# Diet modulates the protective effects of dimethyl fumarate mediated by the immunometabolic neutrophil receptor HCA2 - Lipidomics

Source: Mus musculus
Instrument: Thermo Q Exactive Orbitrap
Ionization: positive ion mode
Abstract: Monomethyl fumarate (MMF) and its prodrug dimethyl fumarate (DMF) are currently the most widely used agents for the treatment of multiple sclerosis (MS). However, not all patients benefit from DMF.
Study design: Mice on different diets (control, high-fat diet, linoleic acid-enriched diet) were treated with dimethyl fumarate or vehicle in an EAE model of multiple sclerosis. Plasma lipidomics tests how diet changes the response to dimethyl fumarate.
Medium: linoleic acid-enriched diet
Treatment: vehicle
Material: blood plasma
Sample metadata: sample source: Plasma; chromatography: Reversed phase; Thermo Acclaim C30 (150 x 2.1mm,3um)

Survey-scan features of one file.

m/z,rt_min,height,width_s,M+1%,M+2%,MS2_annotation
1598.202,11.04,2.0e8,17,63,28,
629.550,11.04,1.1e8,14,41,9,
906.606,11.04,4.2e7,14,56,-,
889.580,11.04,1.5e7,10,52,-,
1675.170,11.09,6.0e7,14,108,61,
786.525,11.09,5.5e7,23,58,16,
786.541,11.09,4.5e7,19,56,19,
786.504,11.09,1.9e7,19,53,-,
786.699,11.09,1.7e7,23,45,-,
786.601,11.16,8.3e9,23,49,14,PC 36:2; C44H84NO8P [M+H]+
1572.194,11.16,1.4e9,19,98,52,
2357.788,11.16,2.3e7,13,210,-,
2358.287,11.16,1.9e7,13,253,-,
786.661,11.21,2.6e7,20,50,-,
2380.266,11.26,1.8e7,16,188,-,
1554.147,11.30,6.5e7,12,88,47,
1594.175,11.30,4.5e7,23,105,-,
768.555,11.36,9.5e7,16,46,13,
798.599,11.36,4.6e7,20,50,-,C45H85NO8P+
627.534,11.36,3.6e7,16,44,-,
809.650,11.42,2.8e7,18,51,13,C47H90N2O6P+
605.550,11.42,2.4e7,17,43,10,C39H73O4+
808.582,11.48,1.2e8,29,48,-,
876.569,11.48,1.4e7,14,48,-,
824.614,11.54,1.5e7,24,59,18,C47H87NO8P+
796.621,11.60,6.3e7,17,48,12,
770.606,11.60,3.0e7,17,44,13,
822.636,11.60,2.7e7,17,54,-,PC O-40:5; C48H88NO7P [M+H]+
836.615,11.64,1.4e9,17,54,18,
744.554,11.64,6.9e7,14,47,13,
858.597,11.64,5.4e7,21,53,17,
1672.221,11.64,4.1e7,14,89,59,
1598.210,11.64,3.9e7,17,96,55,
862.631,11.64,3.7e7,14,57,17,C50H88NO8P [M+H]+
1622.208,11.64,3.3e7,14,95,-,
603.534,11.64,3.2e7,14,43,-,C39H72O5 [M+H-H2O]+
744.590,11.64,1.7e7,17,49,-,
1580.161,11.64,1.5e7,14,104,50,
774.601,11.71,2.0e8,20,47,13,
1624.225,11.71,1.7e8,17,96,52,
1648.223,11.71,1.3e8,17,98,54,
820.620,11.71,2.3e7,17,56,-,PC O-40:6; C48H86NO7P [M+H]+
1556.162,11.71,2.2e7,14,90,44,
1586.211,11.71,2.0e7,17,92,44,
812.697,11.71,1.6e7,24,54,-,
1670.206,11.71,1.5e7,24,122,-,
812.617,11.77,2.9e9,20,51,15,C46H87NO8P+
1646.206,11.83,3.2e7,26,120,-,
776.559,11.83,1.6e7,14,55,-,C45H79NO7P+
720.590,11.89,7.1e7,19,48,11,C40H83NO7P+
746.607,11.99,1.6e8,24,47,13,
902.586,11.99,1.6e7,27,53,15,
824.615,12.04,4.5e7,17,54,-,C47H86NO8P [M+H]+
768.589,12.09,1.8e7,26,47,-,
772.622,12.18,2.3e7,24,48,-,C44H87NO7P+
589.481,12.22,1.7e7,11,36,-,
822.598,12.32,2.6e7,13,54,-,C45H86NNaO8P+
860.613,12.32,2.2e7,13,52,-,
838.630,12.38,2.4e8,18,52,16,
800.617,12.38,2.3e8,17,48,14,
796.623,12.38,1.1e8,17,49,14,
812.617,12.44,2.8e9,19,51,14,C46H87NO8P+
1624.225,12.44,2.1e8,15,101,55,
1482.904,12.44,8.4e7,15,80,39,
1499.930,12.44,4.2e7,15,85,41,
1650.238,12.44,2.3e7,15,94,46,
1612.226,12.44,2.3e7,15,100,47,
752.559,12.44,1.6e7,18,49,12,
1504.885,12.44,1.5e7,19,82,39,
834.597,12.51,1.5e8,25,53,-,C46H86NNaO8P+
758.222,12.51,7.5e7,16,67,51,
600.519,12.51,4.0e7,19,38,8,TG 32:0; C35H66O6 [M+NH4]+
1646.206,12.51,3.4e7,19,102,60,
605.475,12.57,1.7e7,14,39,-,C35H66O6 [M+Na]+
785.654,12.64,1.1e8,18,52,14,C45H90N2O6P+
784.584,12.64,2.4e7,14,40,-,C42H84NNaO8P+
807.635,12.64,1.4e7,14,-,-,C45H89N2NaO6P+
762.601,12.68,3.1e8,13,46,12,
759.638,12.68,4.4e7,16,53,13,C43H87N2O6P [M+H]+
1456.888,12.68,3.1e7,16,84,38,
772.622,12.68,2.9e7,13,46,12,
1622.205,12.68,1.5e7,17,115,-,
1473.916,12.68,1.4e7,16,81,42,
815.633,12.74,1.5e8,16,26,6,
1600.211,12.74,6.7e7,29,72,-,
1550.208,12.74,3.2e7,12,98,45,
788.617,12.84,6.4e9,22,49,13,C44H86NO8P [M+H]+
1576.225,12.84,8.2e8,20,100,51,
1981.519,12.84,1.5e7,20,143,-,
2363.830,12.84,1.3e7,16,201,-,
2385.817,12.90,1.6e7,22,160,-,
811.666,12.95,1.7e8,19,52,15,C47H92N2O6P+
826.631,12.95,1.6e7,32,51,15,
1598.206,13.01,7.6e7,29,106,-,
1598.709,13.01,2.2e7,26,73,28,
1204.402,13.01,1.5e7,16,147,-,
810.597,13.06,1.4e8,45,50,-,
878.585,13.11,2.0e7,26,45,12,
1624.221,13.17,1.4e7,17,103,61,
814.632,13.27,4.9e8,19,51,14,C46H88NO8P [M+H]+
836.613,13.27,9.3e7,19,50,-,
838.630,13.27,4.8e7,19,48,-,
785.655,13.27,3.5e7,19,49,12,SM 40:2;O2; C45H89N2O6P [M+H]+
610.540,13.34,2.8e7,13,39,9,
799.671,13.83,4.1e7,17,51,14,C46H92N2O6P+
1470.907,13.87,1.8e7,15,84,39,
667.528,14.01,1.3e7,13,46,10,
802.633,14.21,7.3e7,18,51,14,C45H89NO8P+
840.648,14.21,4.1e7,18,54,16,
832.241,14.30,2.1e7,15,81,67,
548.504,14.41,2.9e8,15,39,8,
475.415,14.41,6.3e7,15,35,6,
553.458,14.41,4.3e7,12,40,8,
419.352,14.41,2.8e7,15,30,5,
617.511,14.57,6.4e7,13,41,10,
799.668,14.57,2.2e7,18,47,14,SM 41:2;O2; C46H91N2O6P [M+H]+
577.518,14.57,2.2e7,13,40,9,C37H69O4+
643.526,14.62,4.6e7,16,44,10,
603.534,14.62,2.6e7,12,42,9,C39H72O5 [M+H-H2O]+
1228.028,14.62,1.9e7,12,84,-,
638.570,14.62,1.8e7,15,45,11,DG 36:2; C39H72O5 [M+NH4]+
628.551,14.67,3.6e8,13,41,9,TG 34:0; C37H70O6 [M+NH4]+
633.505,14.67,1.9e8,13,41,9,C37H70NaO6+
1244.023,14.67,1.6e8,13,82,36,
411.346,14.67,4.1e7,13,27,4,
439.377,14.67,3.3e7,13,29,5,
1254.042,14.67,3.1e7,13,86,-,
774.636,14.67,2.2e7,23,49,15,C44H89NO7P+
1239.065,14.67,1.8e7,13,-,-,C74H144NO12+
649.479,14.67,1.6e7,13,42,-,
835.664,14.78,2.6e8,21,53,15,C47H93N2NaO6P+
824.650,14.78,3.3e7,17,53,16,C48H91NO7P+
903.652,14.78,1.4e7,23,63,19,
1648.843,14.78,1.4e7,11,70,22,
1242.003,14.78,1.4e7,14,184,-,
813.684,14.83,1.6e9,17,53,15,C47H93N2O6P [M+H]+
1648.341,14.83,6.4e7,14,126,60,
1626.360,14.83,6.1e7,14,108,57,
1484.918,14.90,3.3e7,14,83,41,
1501.945,14.90,1.4e7,14,91,40,
816.647,14.96,1.7e8,27,52,14,C46H90NO8P [M+H]+
772.274,14.96,1.3e7,10,73,55,
790.632,15.02,5.8e7,17,45,13,
838.628,15.02,2.9e7,27,55,-,C46H90NNaO8P+
787.670,15.07,1.9e8,20,49,14,
809.651,15.07,4.7e7,16,47,12,
832.663,15.23,6.8e7,13,54,16,
792.671,15.23,4.1e7,13,54,14,
630.618,15.23,2.1e7,13,47,11,Cer 42:2;O2; C42H81NO3 [M+H-H2O]+
811.687,15.23,1.9e7,13,29,-,
806.650,15.44,3.2e7,12,52,14,
766.657,15.44,1.6e7,12,51,14,C46H89NO8 [M+H-H2O]+
784.668,15.44,1.4e7,12,52,13,HexCer 40:1;O2; C46H89NO8 [M+H]+
815.699,15.54,2.3e7,19,45,12,
647.461,15.64,2.4e7,10,46,11,
801.685,16.02,1.2e8,14,51,14,
823.666,16.02,3.5e7,14,53,14,
820.662,16.22,2.6e7,9,52,15,
780.669,16.25,1.6e7,12,48,14,
656.581,16.30,1.4e9,14,43,11,TG 36:0; C39H74O6 [M+NH4]+
1300.083,16.30,4.5e8,14,87,38,
439.376,16.30,3.8e8,11,29,5,
1295.128,16.30,1.6e8,11,87,40,C78H152NO12+
661.535,16.35,2.9e8,16,45,11,C39H74NaO6+
467.408,16.35,5.4e7,15,34,6,C29H55O4+
677.509,16.35,2.2e7,16,43,14,
411.345,16.35,2.0e7,12,29,4,
1326.099,16.45,2.4e7,14,86,41,
802.665,16.45,1.4e7,17,55,15,PC O-38:1; C46H92NO7P [M+H]+
630.618,16.49,4.7e7,14,48,11,Cer 42:2;O2; C42H81NO3 [M+H-H2O]+
682.596,16.49,4.2e7,17,45,13,TG 38:1; C41H76O6 [M+NH4]+
1309.158,16.49,2.7e7,11,91,42,
648.629,16.49,2.3e7,14,45,10,Cer 42:2;O2; C42H81NO3 [M+H]+
670.610,16.53,4.3e7,11,48,11,
687.552,16.53,3.5e7,17,46,12,
713.568,16.69,2.5e7,12,48,12,
708.613,16.69,2.3e7,12,49,13,TG 40:2; C43H78O6 [M+NH4]+
644.595,16.69,1.6e7,14,45,10,
815.701,16.74,2.7e8,15,52,15,C47H96N2O6P+
837.681,16.74,8.1e7,15,52,14,
834.679,16.92,3.8e7,12,52,16,
794.688,16.92,1.7e7,10,53,15,C48H93NO8 [M+H-H2O]+
812.699,16.92,1.4e7,10,54,16,
690.637,17.32,1.3e7,11,46,11,
658.611,17.35,2.1e7,11,46,11,
684.612,17.59,2.1e9,12,46,12,TG 38:0; C41H78O6 [M+NH4]+
467.408,17.59,6.1e8,12,32,6,C29H55O4+
1356.146,17.59,4.6e8,12,92,43,
689.566,17.59,2.9e8,15,47,11,
1351.191,17.59,2.3e8,12,97,45,
439.377,17.59,2.0e8,12,29,5,
705.540,17.59,2.0e7,17,51,14,
710.627,17.66,3.5e8,10,47,13,TG 40:1; C43H80O6 [M+NH4]+
1382.161,17.66,9.8e7,12,92,46,
493.424,17.66,6.7e7,12,34,-,C31H57O4+
495.440,17.66,6.0e7,10,31,7,
521.455,17.66,4.9e7,10,40,-,
1377.205,17.66,4.2e7,10,94,47,
411.346,17.66,2.1e7,12,27,4,
715.583,17.70,7.1e7,13,49,13,
